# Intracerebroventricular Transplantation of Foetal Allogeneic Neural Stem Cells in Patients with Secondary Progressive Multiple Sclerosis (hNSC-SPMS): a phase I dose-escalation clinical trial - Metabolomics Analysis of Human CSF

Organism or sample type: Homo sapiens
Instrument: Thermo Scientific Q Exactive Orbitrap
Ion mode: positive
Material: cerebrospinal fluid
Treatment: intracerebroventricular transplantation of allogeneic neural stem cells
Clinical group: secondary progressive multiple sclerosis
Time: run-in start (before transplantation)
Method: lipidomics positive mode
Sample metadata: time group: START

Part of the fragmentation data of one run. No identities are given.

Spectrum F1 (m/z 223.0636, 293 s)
76.0047 (15), 134.0122 (14), 205.1340 (27), 207.0322 (15), 223.0637 (100)

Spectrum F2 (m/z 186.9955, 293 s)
54.4935 (8), 102.7691 (8), 104.9928 (100), 122.5952 (9), 145.0975 (25)

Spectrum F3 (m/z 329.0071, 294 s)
91.9921 (54), 104.9928 (100), 160.0409 (48), 227.0208 (62), 266.1252 (50), 270.2751 (44)

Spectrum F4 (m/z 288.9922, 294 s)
55.1154 (42), 64.9782 (100), 71.2155 (38), 72.4452 (42), 81.1047 (43), 143.7750 (52), 180.5266 (47), 191.9205 (47), 202.7187 (58), 207.5646 (50), 246.6575 (53)

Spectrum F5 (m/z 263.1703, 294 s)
104.9926 (13), 119.0193 (90), 137.0293 (56), 142.0607 (10), 161.0657 (100), 163.0689 (11), 168.8943 (10), 179.0761 (85)

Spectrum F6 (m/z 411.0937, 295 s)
57.0453 (68), 59.6362 (59), 59.8480 (59), 63.4578 (67), 80.6232 (61), 95.3559 (69), 119.3412 (84), 149.2275 (70), 165.3880 (77), 222.7877 (77), 411.0926 (100)

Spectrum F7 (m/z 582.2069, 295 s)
65.9872 (82), 149.1747 (100), 252.1501 (94), 346.9329 (83)

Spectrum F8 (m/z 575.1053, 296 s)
60.0175 (78), 75.0219 (75), 134.0169 (98), 180.0766 (89), 395.9952 (100), 396.0622 (100)

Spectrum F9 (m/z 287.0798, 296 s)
125.9097 (59), 166.1832 (74), 227.0215 (100), 277.1897 (61)

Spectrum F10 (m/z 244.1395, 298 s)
101.0089 (13), 119.0191 (100), 137.0293 (50), 142.0347 (72), 160.0455 (34), 161.0658 (77), 176.1994 (7), 179.0763 (84)

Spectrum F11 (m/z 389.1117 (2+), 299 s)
56.6354 (62), 57.1697 (62), 58.3638 (67), 63.3952 (64), 64.9365 (64), 79.1305 (57), 83.2349 (57), 83.3057 (62), 127.7870 (63), 223.0639 (95), 225.0422 (100), 273.8101 (71), 326.3342 (74), 369.2441 (73)

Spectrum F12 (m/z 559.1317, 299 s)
51.2678 (77), 56.8730 (74), 57.5141 (80), 57.5911 (79), 62.1110 (76), 65.6768 (81), 65.8071 (82), 66.5418 (76), 66.7974 (70), 135.4441 (88), 154.6839 (84), 178.2505 (93), 180.1708 (85), 546.0082 (100)

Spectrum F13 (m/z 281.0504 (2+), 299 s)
51.0475 (11), 52.3519 (11), 82.8689 (12), 84.5622 (11), 86.7762 (13), 88.4508 (11), 104.8131 (11), 105.8215 (12), 129.9176 (13), 283.0294 (21), 299.0625 (100)

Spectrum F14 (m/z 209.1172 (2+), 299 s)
78.6643 (3), 135.0804 (24), 149.0233 (12), 149.0450 (12), 167.0554 (100), 168.0813 (3), 169.0349 (5), 209.1179 (5)

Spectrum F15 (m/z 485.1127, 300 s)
93.8988 (42), 218.8625 (56), 334.9115 (57), 485.1121 (100)

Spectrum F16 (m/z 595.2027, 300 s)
58.0800 (46), 59.0612 (100), 173.1467 (50), 276.3466 (57), 342.8214 (58)

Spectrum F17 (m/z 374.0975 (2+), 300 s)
51.5714 (30), 53.5400 (26), 55.1932 (29), 73.6284 (29), 85.8721 (31), 87.1053 (39), 91.0580 (100), 106.6688 (31), 123.9032 (31), 150.8628 (34), 163.9096 (31), 181.5005 (38), 190.5788 (32), 226.5637 (35), 287.0084 (62), 358.0644 (40), 381.3274 (41)
